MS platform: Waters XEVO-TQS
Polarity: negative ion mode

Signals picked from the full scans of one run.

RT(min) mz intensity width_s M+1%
9.07 313.553 6.7e6 22 -
9.11 227.046 9.1e6 100 -
9.11 700.384 9.0e6 12 -
9.11 700.127 8.6e6 12 -
9.11 700.576 8.3e6 12 -
9.11 127.149 7.8e6 35 -
9.11 699.871 7.5e6 10 -
9.11 147.258 7.1e6 24 -
9.14 699.935 7.1e6 12 -
9.18 805.374 5.8e6 10 -
9.24 223.525 9.1e6 8 -
9.24 221.924 8.3e6 8 -
9.24 223.461 7.3e6 10 -
9.24 221.475 6.8e6 12 -
9.24 187.793 6.5e6 10 -
9.24 221.411 6.0e6 10 -
9.31 234.218 9.8e6 20 -
9.31 136.435 9.4e6 37 -
9.31 257.334 9.3e6 20 -
9.31 258.038 8.6e6 37 -
9.31 132.273 7.9e6 8 -
9.31 257.270 7.8e6 18 -
9.31 278.529 7.8e6 6 -
9.31 137.139 7.8e6 35 -
9.31 253.300 7.4e6 27 -
9.31 258.102 7.1e6 24 -
9.31 276.800 6.7e6 10 -
9.31 135.282 6.6e6 8 -
9.31 276.736 6.3e6 8 -
9.31 278.721 6.2e6 8 -
9.31 276.544 5.4e6 10 -
9.31 278.849 5.1e6 14 -
9.31 276.992 5.0e6 10 -
9.31 278.465 4.6e6 10 -
9.31 259.639 4.5e6 16 -
9.31 277.056 4.3e6 8 -
9.31 278.977 4.1e6 10 -
9.31 276.608 4.1e6 10 -
9.31 121.962 3.1e6 8 -
9.35 236.459 9.6e6 12 -
